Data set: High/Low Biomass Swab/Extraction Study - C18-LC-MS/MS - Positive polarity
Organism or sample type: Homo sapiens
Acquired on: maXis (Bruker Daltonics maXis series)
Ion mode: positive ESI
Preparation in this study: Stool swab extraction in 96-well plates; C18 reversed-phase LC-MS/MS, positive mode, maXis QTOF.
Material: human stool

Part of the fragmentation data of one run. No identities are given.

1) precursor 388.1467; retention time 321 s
154.933=28.6 | 163.076=24.0 | 171.102=28.6 | 224.161=22.4 | 232.164=23.0 | 239.133=24.7 | 257.145=51.7 | 275.152=31.2 | 323.125=33.2 | 341.126=100.0 | 359.141=62.5 | 365.128=45.4 | 366.133=38.5 | 367.161=33.2

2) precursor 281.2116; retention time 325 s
99.043=42.7 | 107.087=50.3 | 109.101=42.0 | 113.094=46.1 | 119.085=55.2 | 125.098=44.1 | 135.088=44.8 | 159.119=55.2 | 164.154=45.5 | 185.094=37.8 | 190.091=42.0 | 250.147=44.1 | 263.215=53.9 | 281.208=100.0

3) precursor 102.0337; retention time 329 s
79.017=62.4 | 81.952=5.9 | 82.875=6.3 | 84.962=20.7 | 88.023=100.0 | 89.000=9.2 | 91.026=24.0 | 97.029=44.3 | 100.037=17.7

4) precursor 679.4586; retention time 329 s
167.106=4.1 | 337.105=56.8 | 338.107=9.8 | 365.135=100.0 | 366.141=15.6 | 367.145=4.2 | 679.460=35.0

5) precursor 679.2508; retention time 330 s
149.061=7.5 | 197.100=4.3 | 334.091=5.7 | 337.105=63.5 | 338.106=20.9 | 365.135=100.0 | 365.199=12.5 | 365.241=7.2 | 366.138=26.1 | 367.145=5.0 | 619.222=7.6 | 663.289=4.1 | 677.240=4.1 | 677.390=4.7

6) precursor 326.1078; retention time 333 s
97.107=7.5 | 99.084=7.6 | 105.034=44.3 | 125.095=7.7 | 135.120=6.1 | 149.059=92.7 | 150.064=9.1 | 190.039=10.0 | 199.048=6.5 | 209.150=6.0 | 251.081=7.6 | 303.073=9.6 | 309.246=6.3 | 326.108=100.0

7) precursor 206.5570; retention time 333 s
104.854=6.3 | 105.033=94.2 | 106.036=15.3 | 117.003=6.7 | 160.991=35.2 | 164.985=7.3 | 179.002=45.6 | 179.119=7.0 | 186.044=6.9 | 195.049=100.0 | 196.051=7.8 | 197.012=25.2 | 197.042=8.2 | 204.055=37.4

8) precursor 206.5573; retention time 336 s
105.033=100.0 | 106.034=9.3 | 160.990=20.6 | 179.001=28.8 | 184.188=4.5 | 186.041=8.0 | 187.115=4.5 | 187.801=5.5 | 195.049=60.3 | 195.158=4.6 | 196.049=6.3 | 197.012=23.7 | 198.121=4.6 | 204.053=16.0

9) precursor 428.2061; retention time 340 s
114.092=100.0 | 115.096=8.8 | 149.061=14.3 | 157.118=10.7 | 237.146=9.0 | 238.084=9.1 | 239.058=9.6 | 244.113=9.4 | 244.185=8.8 | 349.296=12.2 | 359.225=9.4 | 367.148=9.0 | 383.217=9.4 | 390.172=11.4

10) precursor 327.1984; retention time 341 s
85.101=90.8 | 99.117=70.4 | 105.033=97.9 | 117.091=67.3 | 123.117=97.9 | 137.136=67.3 | 153.092=67.3 | 171.098=80.6 | 185.029=78.5 | 199.038=83.7 | 226.223=68.3 | 290.226=70.4 | 291.195=100.0 | 307.161=78.5

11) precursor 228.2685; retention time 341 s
77.093=7.7 | 90.990=8.8 | 97.111=7.9 | 105.032=18.1 | 114.094=8.0 | 149.061=8.4 | 149.132=8.2 | 160.995=7.3 | 168.113=9.6 | 191.183=9.3 | 210.167=7.3 | 211.098=7.1 | 215.124=7.9 | 228.269=100.0

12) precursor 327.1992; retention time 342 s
83.087=27.9 | 85.102=21.1 | 111.115=22.1 | 121.103=22.4 | 171.023=25.5 | 185.022=56.1 | 186.031=24.8 | 191.143=26.2 | 193.122=23.8 | 199.046=26.5 | 291.195=38.4 | 305.679=21.8 | 316.185=21.8 | 327.199=100.0

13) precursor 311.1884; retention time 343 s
85.100=53.6 | 137.103=38.5 | 141.129=38.5 | 152.041=37.4 | 177.129=44.0 | 189.125=34.9 | 198.182=42.2 | 229.148=34.9 | 277.219=100.0 | 282.178=42.2 | 292.187=39.2 | 293.174=63.9 | 293.212=98.2 | 307.134=45.8

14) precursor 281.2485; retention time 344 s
81.067=72.7 | 95.085=63.7 | 97.104=65.7 | 109.100=74.1 | 111.080=67.8 | 133.100=69.2 | 137.133=95.1 | 151.112=76.9 | 155.106=68.5 | 161.135=76.2 | 162.137=100.0 | 167.143=65.1 | 245.225=66.4 | 263.238=76.9

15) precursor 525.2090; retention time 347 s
101.049=6.4 | 139.077=6.6 | 153.090=7.9 | 181.083=6.6 | 194.907=8.1 | 252.115=7.3 | 258.279=8.6 | 261.112=12.8 | 305.100=10.4 | 306.109=9.8 | 313.160=6.6 | 404.171=7.2 | 409.122=9.0 | 525.210=100.0

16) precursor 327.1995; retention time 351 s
93.946=14.0 | 94.069=13.1 | 99.120=13.6 | 105.035=17.5 | 119.050=25.9 | 124.833=13.5 | 136.150=13.5 | 149.061=100.0 | 163.075=60.6 | 169.032=13.3 | 185.026=32.7 | 235.027=13.5 | 248.261=14.8 | 327.201=76.0

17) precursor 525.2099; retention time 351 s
97.104=12.2 | 125.100=12.3 | 133.103=12.2 | 151.119=13.9 | 155.114=12.9 | 172.107=12.0 | 229.874=12.2 | 261.110=19.4 | 265.192=13.2 | 337.116=18.2 | 403.165=17.1 | 409.131=19.9 | 508.335=12.2 | 525.210=100.0

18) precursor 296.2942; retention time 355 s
109.101=13.2 | 125.104=10.8 | 127.115=20.4 | 147.117=13.4 | 163.072=12.3 | 179.109=11.3 | 231.102=11.6 | 249.260=10.2 | 255.094=15.9 | 276.205=11.0 | 277.213=13.1 | 279.234=15.2 | 280.236=11.0 | 296.293=100.0

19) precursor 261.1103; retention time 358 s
93.073=11.0 | 99.868=7.3 | 139.011=9.9 | 161.136=9.3 | 162.104=11.2 | 168.082=10.8 | 173.130=10.8 | 186.107=9.7 | 199.169=9.5 | 204.092=10.1 | 213.059=9.5 | 234.186=9.7 | 259.281=8.4 | 261.111=100.0

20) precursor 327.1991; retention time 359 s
131.087=24.8 | 139.147=25.6 | 163.081=26.0 | 223.074=43.6 | 248.827=26.4 | 268.280=25.2 | 273.184=26.4 | 279.099=29.2 | 307.195=26.8 | 309.240=35.2 | 313.248=26.8 | 325.276=28.8 | 325.316=52.0 | 327.199=100.0

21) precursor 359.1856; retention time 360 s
108.079=13.5 | 141.134=15.1 | 148.987=17.2 | 163.076=100.0 | 164.080=23.6 | 189.116=16.5 | 255.228=15.4 | 330.709=13.8 | 339.678=14.9 | 340.198=13.8 | 340.291=14.5 | 343.212=16.5 | 357.238=20.2 | 357.251=14.9

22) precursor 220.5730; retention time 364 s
105.033=100.0 | 106.037=17.8 | 160.990=62.2 | 161.996=11.3 | 164.993=12.4 | 179.003=41.3 | 197.015=31.1 | 209.024=18.4 | 209.065=86.4 | 209.122=15.4 | 209.184=10.8 | 210.060=11.5 | 212.999=15.0 | 215.022=26.0

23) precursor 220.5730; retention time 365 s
92.059=13.5 | 95.087=13.7 | 99.047=15.2 | 105.032=75.7 | 106.039=15.2 | 160.992=21.5 | 179.002=35.6 | 179.045=13.2 | 197.012=50.5 | 198.019=15.2 | 209.067=100.0 | 211.989=13.9 | 215.025=18.0 | 218.066=26.2

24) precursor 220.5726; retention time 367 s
105.034=100.0 | 108.046=17.1 | 149.145=20.3 | 150.138=20.3 | 160.990=27.6 | 161.010=26.3 | 188.082=18.4 | 190.173=29.2 | 200.009=16.8 | 200.060=20.0 | 209.068=35.9 | 215.025=17.8 | 215.939=17.8 | 218.066=17.1

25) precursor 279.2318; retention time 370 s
95.085=48.7 | 109.099=45.1 | 135.115=29.5 | 139.082=29.5 | 163.074=36.8 | 164.110=29.5 | 171.116=34.7 | 176.099=36.3 | 181.094=32.6 | 195.176=29.5 | 245.224=38.9 | 263.201=29.5 | 263.243=32.6 | 279.229=100.0

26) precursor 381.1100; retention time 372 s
95.086=14.4 | 109.106=13.0 | 125.100=14.7 | 127.013=15.8 | 149.143=18.4 | 163.075=15.0 | 183.114=13.3 | 193.121=13.5 | 259.213=16.7 | 262.115=14.1 | 278.217=13.0 | 359.233=13.8 | 363.306=16.7 | 381.109=100.0

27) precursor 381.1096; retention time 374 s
105.068=30.8 | 117.074=21.2 | 163.076=30.3 | 189.163=25.2 | 211.133=24.7 | 223.153=22.7 | 263.202=24.2 | 304.293=24.2 | 341.222=27.3 | 354.204=24.7 | 358.697=42.9 | 360.216=22.2 | 363.303=46.0 | 381.109=100.0

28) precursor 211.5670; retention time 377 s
105.035=100.0 | 111.082=11.0 | 116.999=11.3 | 133.103=18.1 | 135.078=13.8 | 149.058=13.6 | 160.991=32.8 | 164.988=15.0 | 166.062=11.0 | 175.145=12.1 | 179.001=12.7 | 197.014=23.4 | 198.017=11.3 | 209.069=54.0

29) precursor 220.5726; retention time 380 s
105.033=94.3 | 106.037=9.9 | 160.989=23.9 | 161.990=5.6 | 163.076=18.9 | 179.003=25.5 | 182.979=5.7 | 197.012=20.9 | 200.059=9.1 | 209.065=100.0 | 210.062=7.8 | 211.061=7.1 | 215.020=14.1 | 218.070=23.8

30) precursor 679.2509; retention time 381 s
133.087=4.0 | 319.197=5.0 | 337.105=16.3 | 365.136=100.0 | 365.173=4.0 | 366.138=15.9 | 367.137=5.6 | 600.469=7.7 | 677.438=6.1
